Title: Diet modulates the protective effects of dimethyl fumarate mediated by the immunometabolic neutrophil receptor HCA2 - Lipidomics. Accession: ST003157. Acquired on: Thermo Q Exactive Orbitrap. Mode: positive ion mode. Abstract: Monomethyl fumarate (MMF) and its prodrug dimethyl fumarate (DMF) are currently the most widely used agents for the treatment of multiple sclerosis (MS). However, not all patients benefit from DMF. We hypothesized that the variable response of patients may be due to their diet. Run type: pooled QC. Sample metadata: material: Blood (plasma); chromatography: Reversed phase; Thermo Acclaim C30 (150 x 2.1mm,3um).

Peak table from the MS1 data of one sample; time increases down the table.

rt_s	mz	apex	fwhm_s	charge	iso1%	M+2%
218	774.0020	6.3e5	15	2	78	-
218	389.9716	5.5e5	30	-	-	-
218	473.2620	5.1e5	10	1	28	-
218	492.3427	3.9e5	12	-	-	-
218	1238.7257	2.6e5	15	-	-	-
218	557.0383	2.5e5	15	3	100	-
218	747.4934	2.2e5	16	2	76	-
218	600.3223	1.4e5	9	-	-	-
218	725.4814	1.3e5	9	2	92	-
220	782.5153	3.2e6	15	2	81	-
220	751.9893	3.7e5	15	2	78	-
220	657.2006	3.7e5	20	1	40	-
220	684.1623	3.3e5	19	1	41	-
220	570.4550	2.5e5	10	-	-	-
220	1194.7010	2.3e5	21	1	61	-
220	706.1440	2.1e5	18	1	39	-
220	1125.5207	1.9e5	10	1	71	-
220	983.1584	1.5e5	10	1	50	-
220	797.5172	1.5e5	15	-	-	-
220	1247.3378	1.3e5	14	-	-	-
220	548.3104	1.3e5	11	-	-	-
222	760.5027	2.0e6	14	2	86	-
222	676.2324	1.5e6	19	1	43	11
222	738.4900	1.2e6	13	2	75	-
222	614.1794	7.8e5	18	1	39	-
222	530.3572	3.5e5	12	1	25	-
222	632.1685	3.3e5	25	1	49	-
222	411.1705	2.7e5	12	-	-	-
222	1150.6749	2.3e5	14	1	49	-
222	728.1254	1.7e5	18	1	47	-
222	656.1672	1.6e5	18	-	-	-
222	729.9763	1.5e5	10	2	93	-
222	1231.3413	1.4e5	16	1	103	-
222	471.2829	1.3e5	8	-	-	-
222	631.1616	1.2e5	24	-	-	-
224	508.3749	4.3e6	12	1	28	3
224	536.3697	1.9e6	11	1	27	6
224	369.3827	1.1e6	8	1	24	-
224	716.4770	7.2e5	10	2	75	-
224	482.4036	4.3e5	10	1	24	-
224	694.4643	3.8e5	10	2	69	-
224	698.2140	2.3e5	18	1	39	-
224	448.7629	2.2e5	10	-	-	-
224	556.3954	2.1e5	10	-	-	-
224	704.4470	2.0e5	10	1	46	-
224	672.4512	2.0e5	10	2	83	-
224	558.3518	1.9e5	15	-	-	-
224	324.3249	1.7e5	13	-	-	-
224	1106.6489	1.6e5	21	-	-	-
224	914.9147	1.4e5	9	-	-	-
224	1062.6214	1.3e5	19	-	-	-
227	582.2059	3.3e6	9	1	50	27
227	415.1263	1.6e6	9	1	29	15
227	537.1483	1.5e6	9	1	44	28
227	519.1380	1.2e6	9	1	42	28
227	575.1039	1.1e6	9	1	56	40
227	445.1189	8.6e5	10	1	39	22
227	299.0610	5.7e5	9	-	-	-
227	341.1078	5.2e5	10	-	-	-
227	430.3879	4.8e5	7	1	29	-
227	438.3777	4.0e5	10	1	19	-
227	666.4323	3.9e5	19	1	30	-
227	322.0767	3.3e5	9	-	-	-
227	373.0801	2.9e5	7	-	-	-
227	293.9727	2.9e5	9	-	-	-
227	503.1064	2.8e5	7	-	-	-
227	268.9776	2.5e5	7	-	-	-
227	367.9909	2.4e5	10	-	-	-
227	936.6804	2.3e5	7	1	55	-
227	281.0493	2.2e5	7	-	-	-
227	267.0891	2.2e5	7	-	-	-
227	429.0876	2.2e5	7	-	-	-
227	295.9520	2.2e5	7	-	-	-
227	297.0816	1.9e5	7	-	-	-
227	385.0432	1.9e5	7	-	-	-
227	331.0141	1.9e5	7	-	-	-
227	457.9589	1.8e5	30	-	-	-
227	332.9933	1.7e5	7	-	-	-
227	596.1969	1.6e5	7	-	-	-
227	290.9466	1.6e5	7	-	-	-
227	324.9855	1.5e5	9	-	-	-
227	375.0933	1.4e5	9	-	-	-
227	297.9312	1.2e5	7	-	-	-
227	329.0349	1.2e5	7	-	-	-
227	285.0089	1.2e5	9	-	-	-
228	447.2471	9.1e5	10	1	25	-
228	478.4376	7.0e5	9	1	27	-
228	407.2547	5.7e5	10	1	18	-
228	299.2572	4.8e5	13	1	25	-
228	892.6540	3.0e5	9	-	-	-
228	377.3250	1.6e5	9	-	-	-
228	266.9982	1.6e5	7	-	-	-
228	470.3233	1.6e5	9	-	-	-
230	848.6283	4.9e5	9	1	56	-
230	870.8895	2.0e5	13	3	81	-
230	702.4684	1.2e5	13	-	-	-
230	856.2133	1.2e5	17	3	99	-
232	650.4382	4.6e6	11	1	37	7
232	760.5769	1.5e6	11	1	49	12
232	672.4199	1.2e6	9	1	35	-
232	428.3726	1.1e6	9	1	26	-
232	804.6029	1.0e6	7	1	48	14
232	574.3857	7.3e5	13	1	39	-
232	472.3388	5.4e5	7	-	-	-
232	476.7956	3.1e5	9	2	69	-
232	495.4152	2.4e5	11	-	-	-
232	596.3671	1.5e5	13	-	-	-
232	770.5208	1.2e5	7	-	-	-
233	716.5507	1.3e6	9	1	42	-
233	406.3283	1.9e5	17	-	-	-
233	896.5740	1.6e5	7	-	-	-
237	672.5241	1.5e6	11	-	-	-
237	628.4962	1.4e6	12	1	41	-
239	524.4024	3.5e6	14	-	-	-
239	1139.5377	2.0e6	11	1	80	37
239	891.3518	1.9e6	14	1	55	13
239	584.4692	1.7e6	8	-	-	-
239	1169.6369	1.0e6	12	-	-	-
239	646.2757	8.6e5	11	-	-	-
239	676.4530	6.8e5	17	1	34	-
239	256.2988	4.8e5	39	-	-	-
239	1161.5207	4.8e5	11	1	88	-
239	1045.7113	4.2e5	11	-	-	-
239	1019.7014	3.9e5	14	-	-	-
239	648.2759	3.6e5	14	-	-	-
239	608.3917	2.7e5	14	-	-	-
242	1331.8963	4.8e6	9	-	-	-
242	562.3251	4.2e6	14	1	31	7
242	1073.7463	3.5e6	9	1	52	21
242	808.0313	3.2e6	9	2	92	-
242	1103.7055	2.9e6	9	2	108	-
242	1085.6818	2.7e6	9	1	66	-
242	1205.6867	1.4e6	9	1	63	-
242	1127.6702	1.2e6	12	1	54	66
242	341.3033	1.1e6	12	1	31	-
242	540.4460	1.1e6	11	-	-	-
242	869.3719	1.1e6	14	1	42	-
242	842.0259	1.0e6	9	2	69	-
242	1154.6882	9.3e5	9	1	56	-
242	1436.6985	8.3e5	6	1	77	-
242	991.5230	7.4e5	9	2	138	-
242	1041.6807	5.9e5	6	-	-	-
242	1067.6992	5.2e5	6	-	-	-
242	876.5206	4.2e5	9	-	-	-
242	1414.7125	3.8e5	9	-	-	-
242	447.2855	3.1e5	12	-	-	-
242	628.3554	3.0e5	14	-	-	-
242	503.2511	2.7e5	14	-	-	-
242	889.3581	2.3e5	16	-	-	-
244	614.3386	3.2e6	15	1	33	10
244	1095.7285	2.9e6	8	1	62	-
244	572.3668	2.4e6	12	1	36	-
244	482.3234	2.2e6	14	-	-	-
244	540.3284	1.8e6	10	-	-	-
244	913.3349	1.2e6	21	1	62	14
244	622.4069	1.1e6	12	1	31	-
244	496.4189	1.0e6	12	-	-	-
244	1107.6533	9.5e5	12	-	-	-
244	682.3267	7.3e5	21	1	45	-
244	546.3947	6.7e5	14	-	-	-
244	1151.7159	5.1e5	9	-	-	-
244	546.3160	5.0e5	14	-	-	-
244	894.0901	4.1e5	14	-	-	-
244	850.0641	3.7e5	12	-	-	-
244	604.3116	3.3e5	21	-	-	-
244	608.3214	3.3e5	14	-	-	-
244	532.3750	3.0e5	14	-	-	-
244	616.7482	2.7e5	15	-	-	-
244	631.3297	2.6e5	19	-	-	-
244	935.3186	1.9e5	15	-	-	-
247	465.2329	8.0e5	15	-	-	-
247	452.3936	5.4e5	14	-	-	-
247	750.3124	5.3e5	15	-	-	-
247	872.0794	3.4e5	7	2	107	-
247	584.2928	3.4e5	7	-	-	-
247	805.5367	2.4e5	9	-	-	-
249	282.2783	9.5e5	12	-	-	-
249	563.5496	4.7e5	7	-	-	-
249	338.3417	3.8e5	64	-	-	-
249	784.5800	2.2e5	8	-	-	-
251	594.4124	5.9e5	10	-	-	-
251	406.3297	2.5e5	47	1	23	-
252	386.3253	2.7e5	8	-	-	-
252	667.5979	1.2e5	5	-	-	-
254	793.6278	4.3e6	7	1	49	14
254	408.3083	3.7e6	8	1	24	4
254	771.6459	2.5e6	7	1	49	12
254	431.3842	2.4e6	8	1	28	3
254	362.3027	1.5e6	8	1	22	-
254	406.2926	1.1e6	8	1	26	-
254	266.1724	1.1e6	8	1	16	-
254	250.1775	5.8e5	8	1	17	-
254	576.4026	2.9e5	10	1	31	-
254	368.3157	2.5e5	8	1	20	-
254	334.3077	1.9e5	8	1	25	-
255	424.2823	1.1e6	10	1	24	7
255	445.3752	2.1e5	23	1	27	-
255	385.0442	1.5e5	9	-	-	-
255	611.1677	1.2e5	7	1	52	48
256	371.1012	6.9e5	9	1	23	19
